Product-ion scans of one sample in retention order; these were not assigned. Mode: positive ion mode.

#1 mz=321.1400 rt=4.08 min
93.0719=181; 105.0364=162; 107.0541=266; 109.0657=188; 147.0867=207; 149.0616=212; 197.0193=197; 209.0996=177; 215.0333=179; 291.1675=179; 306.2137=209; 319.1203=257; 319.1616=212; 321.1428=1000

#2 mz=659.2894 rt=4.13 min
107.0521=107; 133.0905=47; 181.0552=1000; 182.0597=105; 187.1179=44; 199.0694=42; 325.1076=45; 337.1156=64; 343.1149=100; 347.1920=54; 349.1739=122; 349.2052=79; 656.3737=66; 656.8821=51

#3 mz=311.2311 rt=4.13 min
97.0683=52; 105.0376=466; 105.0729=72; 107.0521=81; 107.0888=83; 119.0883=72; 123.0853=61; 125.1001=74; 133.0687=55; 137.0637=75; 149.0644=1000; 156.0817=61; 159.1221=61; 309.1745=148

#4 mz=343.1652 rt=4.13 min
93.0730=54; 95.0904=47; 105.0363=982; 106.0420=47; 107.0894=52; 123.0813=73; 123.1227=59; 131.0885=67; 147.0851=56; 149.0664=54; 163.0810=1000; 164.0859=54; 221.1240=110; 341.2078=47

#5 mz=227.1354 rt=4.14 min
79.0573=565; 81.0732=326; 93.0729=1000; 95.0526=294; 95.0890=995; 105.0380=722; 105.0735=336; 107.0525=450; 107.0890=663; 117.0736=308; 135.1211=916; 145.1063=811; 149.0652=498; 163.1172=884

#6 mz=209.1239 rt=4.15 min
77.0424=64; 79.0582=46; 91.0572=43; 93.0731=59; 95.0526=110; 105.0371=1000; 106.0405=71; 107.0883=46; 149.0643=425

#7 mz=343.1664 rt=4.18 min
91.0564=49; 105.0368=1000; 106.0397=57; 107.0904=49; 109.0697=54; 119.0874=48; 123.0851=59; 125.1015=114; 135.0839=46; 137.1011=57; 155.1109=57; 163.0804=877; 164.0832=113; 181.0562=188

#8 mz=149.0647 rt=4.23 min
77.0413=204; 95.0520=342; 105.0382=1000; 106.0403=115; 149.0644=158

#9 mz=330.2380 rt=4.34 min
105.0366=234; 125.0638=79; 149.0645=1000; 150.0674=57; 181.1281=49; 191.1129=44; 209.1242=215

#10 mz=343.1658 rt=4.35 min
105.0366=1000; 106.0404=101; 107.0900=66; 123.0852=69; 125.0998=100; 127.1142=74; 133.1076=54; 137.0985=67; 149.1008=123; 155.1113=65; 163.0810=793; 163.1175=74; 164.0845=78; 275.2111=59

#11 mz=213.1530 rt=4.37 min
77.0415=69; 95.0523=150; 105.0374=1000; 106.0403=118; 149.0642=503; 150.0673=69

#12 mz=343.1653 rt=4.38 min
105.0367=1000; 106.0403=83; 107.0891=52; 109.0684=61; 109.1056=61; 111.0828=67; 123.0838=65; 125.1005=82; 127.1157=72; 131.0905=54; 149.1004=85; 155.1099=70; 163.0807=856; 164.0856=113

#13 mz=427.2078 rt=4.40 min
95.0848=49; 107.0876=62; 125.0976=48; 135.0856=53; 135.1212=46; 139.0790=67; 153.0957=64; 183.1103=48; 209.0851=95; 291.1201=51; 351.2266=46; 424.2473=63; 425.2273=1000; 427.2069=928

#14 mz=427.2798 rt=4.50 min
95.0899=27; 97.0693=30; 105.0374=136; 125.1000=29; 135.0850=37; 163.0810=31; 165.0953=37; 215.0320=30; 261.1187=38; 287.1223=28; 313.1026=47; 425.2281=39; 425.2791=37; 427.2795=1000

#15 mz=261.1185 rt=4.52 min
105.0374=159; 106.0415=30; 151.0344=31; 160.9973=80; 179.0058=130; 180.0116=49; 197.0187=216; 198.0225=90; 201.0114=35; 215.0294=342; 216.0328=144; 217.0294=31; 219.0210=42; 261.1182=1000

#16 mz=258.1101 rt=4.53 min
95.0520=44; 105.0369=1000; 106.0401=83; 160.9965=65; 163.0809=383; 164.0850=46; 179.0073=161; 197.0189=251; 215.0299=440

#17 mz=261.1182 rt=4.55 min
105.0374=139; 133.0236=36; 160.9951=74; 179.0073=78; 180.0108=41; 182.9985=26; 197.0179=211; 198.0227=65; 201.0117=38; 215.0303=337; 216.0349=132; 217.0335=40; 219.0195=33; 261.1182=1000

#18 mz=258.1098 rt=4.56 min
95.0522=56; 105.0367=1000; 106.0401=87; 160.9966=43; 163.0805=418; 179.0077=134; 197.0182=287; 215.0296=407

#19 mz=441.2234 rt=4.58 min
105.0365=55; 111.0849=64; 117.0957=45; 125.0991=70; 135.0853=49; 197.0847=97; 211.1014=102; 213.1015=48; 231.1265=67; 253.1117=109; 261.1184=106; 267.1316=112; 439.2398=78; 441.2231=1000

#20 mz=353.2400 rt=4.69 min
95.0875=35; 121.1046=29; 147.1226=30; 229.0868=32; 231.0995=60; 247.0928=104; 251.1011=28; 259.1310=32; 269.1130=106; 270.1183=32; 287.1247=133; 288.1275=34; 351.2242=271; 353.2410=1000

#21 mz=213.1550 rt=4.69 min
77.0420=80; 79.0568=146; 81.0725=247; 91.0574=149; 93.0720=130; 95.0526=170; 95.0883=94; 105.0371=1000; 105.0730=90; 106.0398=92; 107.0886=155; 117.0736=62; 131.0898=79; 149.0648=468

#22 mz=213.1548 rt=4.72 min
77.0405=60; 79.0578=63; 81.0730=102; 91.0587=44; 95.0527=139; 95.0892=43; 105.0368=1000; 106.0414=60; 149.0641=543; 150.0676=60

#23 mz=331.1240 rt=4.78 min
105.0367=288; 149.0644=1000; 150.0686=79; 331.1263=173

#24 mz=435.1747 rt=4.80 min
97.1037=270; 125.0996=687; 135.0846=94; 153.0951=78; 171.1067=316; 189.1175=589; 227.1342=825; 228.1369=99; 235.1390=96; 245.1454=1000; 246.1496=121; 397.2338=113; 415.2432=103; 435.1742=226

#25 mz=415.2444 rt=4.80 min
83.0882=185; 97.1041=681; 107.0884=177; 125.0994=1000; 126.1040=106; 135.0837=135; 149.0652=114; 153.0969=133; 171.1065=378; 189.1182=536; 190.1223=110; 227.1340=454; 261.1152=200; 415.2453=457

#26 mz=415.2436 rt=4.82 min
81.0722=128; 83.0877=249; 97.1042=708; 107.0868=292; 125.0997=1000; 126.1020=104; 135.0855=155; 149.0631=142; 153.0957=239; 171.1070=261; 189.1184=562; 227.1349=435; 261.1174=184; 415.2435=361

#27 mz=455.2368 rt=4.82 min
125.0629=28; 125.0989=48; 149.0630=26; 153.0968=21; 171.1076=30; 189.1153=64; 211.0997=159; 245.1462=92; 246.1461=21; 267.1284=167; 452.2841=27; 453.2505=33; 453.2893=44; 455.2377=1000

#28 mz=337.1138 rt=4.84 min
105.0344=104; 109.1042=112; 121.1056=77; 123.0839=117; 149.0643=112; 151.0797=75; 167.0738=84; 179.0077=80; 197.0208=125; 215.0289=139; 318.2522=116; 335.1928=293; 335.2264=253; 337.1139=1000

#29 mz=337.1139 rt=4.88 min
105.0353=98; 133.1042=67; 135.0843=74; 149.0625=48; 149.0987=47; 163.0824=42; 167.0753=54; 179.1103=41; 215.0268=80; 245.0798=93; 263.0820=42; 335.1902=196; 335.2272=75; 337.1133=1000

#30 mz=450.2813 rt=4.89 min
97.1044=135; 125.0993=406; 126.1032=52; 153.0951=82; 171.1051=226; 189.1171=396; 190.1216=55; 227.1341=1000; 228.1384=106; 245.1453=625; 246.1483=89; 397.2339=212; 415.2429=293; 416.2466=54

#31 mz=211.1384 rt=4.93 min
77.0415=70; 83.0506=55; 95.0512=125; 105.0363=1000; 106.0390=57; 149.0634=565

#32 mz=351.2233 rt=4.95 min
81.0732=52; 95.0890=52; 105.0380=81; 107.0878=53; 119.0889=60; 147.1193=31; 215.0257=47; 229.0792=47; 247.0943=92; 259.0903=38; 285.1076=78; 303.1183=39; 349.2048=224; 351.2234=1000

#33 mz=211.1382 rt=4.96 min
77.0414=98; 81.0730=49; 83.0519=55; 95.0504=106; 105.0362=1000; 105.0717=45; 106.0402=74; 149.0633=541

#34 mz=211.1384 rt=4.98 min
81.0365=97; 81.0726=71; 83.0520=50; 91.0577=85; 93.0717=44; 95.0510=135; 105.0366=1000; 105.0726=62; 106.0384=45; 149.0636=373

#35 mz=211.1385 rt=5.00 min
77.0412=62; 81.0360=42; 91.0566=50; 95.0512=153; 105.0365=1000; 105.0718=44; 106.0419=64; 149.0639=480

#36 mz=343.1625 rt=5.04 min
81.0690=49; 95.0876=54; 105.0357=1000; 106.0406=56; 121.1026=40; 125.0996=63; 149.0633=260; 155.1098=48; 163.0798=977; 164.0816=96; 247.0903=44

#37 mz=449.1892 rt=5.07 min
97.1035=40; 109.1038=36; 125.0994=78; 139.1151=69; 203.1320=43; 227.1347=65; 241.1470=34; 245.1449=66; 259.1598=69; 271.2172=35; 333.1023=254; 334.1042=49; 447.2470=70; 449.1893=1000

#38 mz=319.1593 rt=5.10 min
105.0364=82; 133.1023=44; 149.0632=124; 150.0669=156; 151.0701=106; 163.1190=45; 177.0968=39; 197.0159=73; 197.1215=153; 263.0890=48; 319.1588=1000

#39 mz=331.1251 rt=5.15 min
105.0356=269; 121.0312=655; 122.0348=55; 149.0634=1000; 150.0672=91; 165.0585=641; 166.0624=61

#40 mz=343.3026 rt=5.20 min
105.0357=407; 163.0791=325; 183.1778=49; 240.2374=1000; 241.2415=154

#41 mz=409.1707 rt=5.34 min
81.0707=19; 105.0721=47; 121.0686=26; 125.0589=22; 143.0902=18; 147.1205=20; 149.0260=38; 183.1059=23; 275.1342=18; 289.1082=30; 333.1776=38; 369.2043=20; 407.2488=102; 409.1696=1000

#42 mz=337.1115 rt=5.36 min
95.0863=42; 105.0355=141; 105.0699=64; 111.0846=54; 121.1035=55; 149.0632=51; 159.1165=39; 163.1143=47; 215.0290=67; 217.0823=46; 285.0756=47; 335.1847=108; 335.2224=149; 337.1110=1000

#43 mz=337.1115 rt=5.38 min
91.0570=47; 95.0520=53; 95.0892=47; 97.0679=49; 107.0879=57; 119.0876=47; 121.1017=55; 149.0637=84; 151.1154=59; 197.0188=85; 219.0594=56; 335.1871=174; 335.2286=386; 337.1115=1000

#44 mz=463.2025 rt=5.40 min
135.1208=25; 149.0619=34; 153.1309=25; 227.1336=46; 243.0888=128; 255.1656=47; 280.1952=23; 341.1653=64; 347.1161=84; 348.1215=44; 460.3425=49; 461.2561=55; 461.2932=38; 463.2032=1000

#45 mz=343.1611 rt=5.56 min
91.0568=43; 93.0746=48; 95.0865=51; 105.0351=920; 106.0383=111; 107.0892=45; 123.0829=42; 149.0606=68; 149.1001=51; 163.0780=1000; 164.0813=94; 209.0630=217; 247.2145=43; 341.2340=59

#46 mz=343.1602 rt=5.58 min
91.0543=53; 105.0351=877; 106.0388=59; 107.0893=49; 109.1038=42; 123.0830=57; 139.1149=43; 149.0241=46; 149.0616=78; 163.0786=1000; 164.0815=85; 209.0647=179

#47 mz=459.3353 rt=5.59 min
105.0341=18; 133.0887=16; 133.1031=16; 149.0626=17; 159.1191=19; 189.1115=17; 227.1310=20; 263.0845=27; 280.2680=21; 351.1978=18; 457.2255=19; 457.2608=33; 457.3188=128; 459.3371=1000

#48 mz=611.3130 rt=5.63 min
125.0982=18; 189.1153=17; 197.0825=32; 211.0979=47; 213.1134=14; 227.1315=44; 365.1425=13; 401.2202=18; 423.2040=173; 424.2097=42; 437.2220=109; 438.2196=20; 609.3339=33; 611.3133=1000

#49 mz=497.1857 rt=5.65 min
133.0872=13; 233.0825=256; 234.0873=27; 261.1142=57; 305.1044=17; 381.1000=237; 382.1038=63; 495.2896=11; 497.1863=1000

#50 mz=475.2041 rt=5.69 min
105.0354=240; 149.0270=89; 149.0624=1000; 150.0657=95; 163.0777=225; 193.0912=41; 257.1040=101; 355.1743=56; 361.1305=60; 411.3277=43; 415.1933=60; 429.3409=111; 473.2599=67; 473.3116=132

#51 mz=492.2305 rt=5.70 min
105.0354=256; 129.0555=58; 149.0246=211; 149.0624=1000; 150.0657=100; 163.0775=412; 193.0897=84; 233.0827=200; 261.1118=85; 277.0710=181; 375.1511=57; 381.1013=210; 489.2911=101; 489.3484=60

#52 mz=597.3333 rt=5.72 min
125.0977=34; 171.1062=18; 189.1139=28; 211.0976=52; 227.1310=63; 351.2227=18; 387.2424=24; 409.2263=203; 410.2326=50; 437.2209=88; 438.2264=23; 594.3423=18; 595.3538=182; 597.3341=1000

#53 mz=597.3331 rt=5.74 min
125.0963=31; 189.1163=30; 211.0995=43; 227.1314=67; 369.1975=22; 371.2142=22; 387.2429=30; 389.1772=23; 409.2255=243; 410.2305=50; 437.2231=89; 594.3406=25; 595.3540=297; 597.3334=1000

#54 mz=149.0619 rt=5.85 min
77.0390=154; 95.0511=382; 105.0365=1000; 106.0374=47; 149.0612=184

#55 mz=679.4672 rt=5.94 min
335.2242=110; 337.1086=221; 337.2377=25; 338.1116=35; 363.1224=31; 365.1400=466; 365.1973=41; 365.2330=72; 366.1455=118; 367.1602=25; 367.2142=220; 368.2171=34; 677.4495=88; 679.4672=1000

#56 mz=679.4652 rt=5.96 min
335.2229=101; 337.1081=717; 338.1111=146; 363.1266=65; 365.1401=1000; 365.1980=134; 365.2349=120; 366.1429=227; 367.2126=185; 677.4528=78; 679.4679=718

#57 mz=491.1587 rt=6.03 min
105.0345=380; 149.0613=600; 150.0646=62; 197.0144=59; 215.0247=91; 267.0568=60; 285.0673=90; 334.0997=1000; 335.1028=106; 371.0836=112; 389.0941=90; 475.1105=285; 476.1144=86

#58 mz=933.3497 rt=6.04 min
469.0516=79; 619.2297=1000; 620.2332=344; 621.2320=112; 637.2402=109

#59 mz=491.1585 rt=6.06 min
105.0344=397; 149.0612=653; 150.0651=68; 197.0137=62; 215.0251=101; 267.0569=58; 285.0678=89; 334.0999=1000; 335.1030=97; 371.0839=117; 389.0943=88; 475.1104=259; 476.1138=74

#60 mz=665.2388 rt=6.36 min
337.1066=707; 338.1096=145; 351.1222=1000; 352.1255=208

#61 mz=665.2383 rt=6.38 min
337.1067=805; 338.1093=144; 351.1220=1000; 352.1251=191; 663.4302=72

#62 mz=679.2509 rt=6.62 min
337.1049=1000; 338.1078=205; 365.1365=623; 366.1400=138

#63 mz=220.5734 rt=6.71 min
77.0377=90; 95.0503=192; 105.0342=915; 106.0462=80; 150.9853=278; 160.9903=166; 163.0775=49; 168.9961=129; 179.0020=388; 197.0131=692; 201.0050=47; 215.0229=1000; 216.0266=83; 219.0186=51

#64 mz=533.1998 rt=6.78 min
105.0334=820; 149.0597=129; 163.0754=1000; 164.0783=132; 215.0224=129; 301.1092=311; 362.1276=788; 363.1304=106; 381.1005=127; 399.1108=524; 400.1141=112; 503.1367=859; 504.1394=265; 521.1469=267

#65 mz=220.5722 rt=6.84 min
77.0389=83; 95.0488=193; 105.0338=1000; 106.0393=82; 150.9844=233; 151.9856=42; 160.9929=169; 163.0770=111; 168.9942=146; 179.0017=385; 197.0119=665; 209.0210=45; 215.0215=844; 216.0259=51

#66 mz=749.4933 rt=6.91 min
89.0628=468; 121.0687=226; 124.0849=196; 133.0904=1000; 144.0819=153; 155.1048=157; 165.0973=185; 166.0965=170; 177.1186=487; 247.2142=489; 291.2417=473; 746.4641=358; 746.9711=350; 747.4763=193

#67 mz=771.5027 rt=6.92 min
89.0626=479; 121.0687=199; 124.0857=193; 133.0904=1000; 144.0823=214; 165.0964=168; 166.0964=210; 177.1180=525; 221.1468=155; 247.2137=509; 291.2416=408; 768.4796=387; 768.9848=397; 769.4984=220

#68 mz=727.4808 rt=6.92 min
89.0628=440; 102.0709=166; 121.0692=252; 124.0853=223; 133.0905=1000; 155.1045=154; 165.0968=182; 166.0967=152; 177.1181=492; 247.2141=514; 291.2419=406; 724.4502=362; 724.9543=285; 725.4579=185

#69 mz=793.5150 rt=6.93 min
89.0627=502; 121.0691=178; 133.0904=1000; 144.0820=231; 165.0971=156; 166.0967=226; 177.1182=485; 247.2146=500; 291.2419=425; 407.2164=153; 451.2455=150; 790.4933=407; 791.0004=450; 791.5097=270

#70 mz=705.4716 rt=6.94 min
89.0631=549; 102.0718=199; 121.0697=355; 124.0854=229; 133.0911=1000; 165.0972=196; 166.0975=150; 177.1194=466; 247.2152=617; 291.2431=409; 365.1496=724; 702.4400=513; 702.9427=352; 703.4484=165

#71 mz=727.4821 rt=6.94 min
89.0633=540; 102.0715=158; 121.0693=259; 124.0862=220; 133.0911=1000; 144.0829=188; 165.0970=183; 166.0974=137; 177.1193=464; 247.2154=510; 291.2429=426; 724.4550=496; 724.9578=382; 725.4618=218

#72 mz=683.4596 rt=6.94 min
89.0632=526; 102.0715=167; 121.0693=369; 124.0857=242; 133.0910=1000; 147.0863=161; 155.1056=168; 165.0977=206; 177.1195=464; 247.2153=601; 291.2430=425; 680.4264=530; 680.9284=399; 681.4288=212

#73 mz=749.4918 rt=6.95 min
89.0633=567; 121.0698=286; 133.0912=1000; 144.0832=238; 165.0980=172; 166.0976=225; 177.1196=486; 247.2154=531; 291.2438=505; 407.2185=167; 451.2479=174; 746.4680=527; 746.9749=471; 747.4772=259

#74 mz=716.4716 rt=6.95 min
89.0630=572; 121.0693=197; 133.0910=1000; 144.0834=265; 147.0856=154; 165.0980=175; 166.0975=189; 177.1192=516; 221.1469=128; 247.2154=523; 291.2432=525; 407.2192=257; 451.2473=293; 495.2757=232

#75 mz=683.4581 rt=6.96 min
89.0636=567; 102.0719=178; 121.0700=349; 124.0863=219; 133.0918=1000; 144.0837=166; 147.0870=190; 165.0985=210; 177.1203=442; 247.2166=563; 291.2449=383; 680.4297=714; 680.9311=522; 681.4346=244

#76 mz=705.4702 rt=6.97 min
89.0634=495; 102.0723=185; 121.0702=358; 124.0866=204; 133.0916=1000; 144.0836=194; 166.0974=185; 177.1199=504; 247.2158=597; 291.2440=500; 365.1509=600; 702.4442=741; 702.9451=553; 703.4484=280

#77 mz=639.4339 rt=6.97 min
89.0635=577; 102.0721=219; 121.0700=509; 124.0859=232; 133.0920=1000; 144.0835=151; 147.0865=180; 165.0980=251; 177.1199=529; 247.2162=597; 291.2447=375; 636.4009=922; 636.9023=598; 637.4036=315

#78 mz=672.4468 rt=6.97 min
89.0634=667; 121.0699=254; 133.0916=1000; 144.0834=312; 147.0865=190; 165.0982=132; 166.0978=195; 177.1203=509; 221.1474=160; 247.2164=629; 291.2446=478; 407.2203=312; 451.2499=313; 495.2768=236

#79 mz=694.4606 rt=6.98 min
89.0634=607; 121.0703=186; 133.0916=1000; 144.0835=253; 147.0870=187; 165.0972=192; 166.0978=185; 177.1193=462; 247.2164=619; 291.2445=448; 407.2216=303; 451.2472=286; 495.2754=219; 691.4328=172

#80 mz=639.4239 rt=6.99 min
89.0635=535; 102.0718=181; 121.0696=425; 124.0862=182; 133.0913=905; 144.0833=201; 147.0864=181; 165.0979=187; 177.1192=386; 247.2157=544; 291.2437=354; 636.3994=1000; 636.9012=673; 637.4033=309

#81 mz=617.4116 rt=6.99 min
89.0634=495; 121.0693=513; 124.0859=180; 133.0913=843; 144.0831=170; 147.0864=170; 165.0977=205; 177.1193=399; 247.2161=610; 291.2449=327; 540.0249=263; 614.3857=1000; 614.8875=647; 615.3890=346

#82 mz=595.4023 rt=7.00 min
89.0632=578; 102.0724=200; 121.0694=534; 124.0863=206; 133.0917=909; 144.0829=194; 147.0867=207; 165.0976=233; 177.1202=439; 247.2154=578; 291.2433=322; 592.3716=1000; 592.8732=693; 593.3757=341

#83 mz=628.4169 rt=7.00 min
85.1048=172; 89.0631=718; 121.0696=310; 133.0913=1000; 144.0839=229; 147.0867=231; 166.0985=197; 177.1195=453; 241.2265=318; 247.2162=606; 291.2441=401; 407.2204=316; 451.2483=412; 495.2768=212

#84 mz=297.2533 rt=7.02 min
67.0569=72; 79.0569=62; 81.0730=311; 93.0737=108; 95.0890=411; 107.0890=86; 109.1047=238; 121.1054=89; 127.1165=79; 135.1214=144; 155.1486=259; 169.1289=1000; 170.1321=103; 279.2425=63

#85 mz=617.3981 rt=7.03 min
89.0630=65; 121.0691=60; 133.0907=124; 177.1187=47; 247.2139=56; 291.2423=45; 319.2361=365; 320.2390=76; 540.0240=94; 558.0364=32; 614.3830=128; 614.8846=79; 615.3873=56; 617.3920=1000

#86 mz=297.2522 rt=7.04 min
67.0570=96; 81.0729=356; 93.0728=148; 95.0885=470; 107.0893=100; 109.1051=314; 121.1056=93; 135.1215=187; 155.1482=274; 169.1282=1000; 169.1635=201; 170.1319=91; 183.1444=404; 251.2450=118

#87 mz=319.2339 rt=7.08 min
89.0642=89; 105.0367=112; 149.0634=157; 150.0676=149; 151.0752=66; 183.1438=56; 251.0794=51; 317.2157=54; 319.2341=1000

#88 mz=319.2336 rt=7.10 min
81.0714=63; 89.0638=65; 105.0373=86; 106.0418=63; 121.1056=66; 149.0626=96; 150.0659=125; 151.0996=56; 183.0851=54; 233.0807=63; 251.0841=65; 255.0965=62; 317.2090=97; 319.2336=1000

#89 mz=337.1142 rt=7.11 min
91.0587=91; 95.0897=57; 105.0375=159; 149.0616=77; 161.1343=60; 163.0832=64; 183.1444=125; 193.1299=58; 233.0737=58; 251.0900=56; 273.1107=145; 277.1033=70; 335.1971=134; 337.1130=1000

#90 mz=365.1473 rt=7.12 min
71.0892=45; 85.1057=33; 89.0636=106; 133.0912=40; 163.0772=33; 195.1322=41; 207.0573=38; 233.0723=39; 241.2224=58; 243.1054=125; 251.0901=34; 362.2455=43; 362.7448=105; 365.1475=1000

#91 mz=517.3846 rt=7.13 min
85.1029=6; 89.0627=15; 121.0697=10; 133.0906=24; 177.1179=16; 221.1461=5; 227.1369=6; 251.0877=5; 275.1176=7; 515.3322=37; 517.3872=1000

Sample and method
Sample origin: Homo sapiens
Mass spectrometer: maXis
Preparation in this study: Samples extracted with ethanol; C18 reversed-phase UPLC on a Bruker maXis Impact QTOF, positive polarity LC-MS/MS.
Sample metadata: clinical group: healthy late preterm infant; material: oral cavity swab; method: C18 RP-UPLC maXis Impact positive mode
Accession: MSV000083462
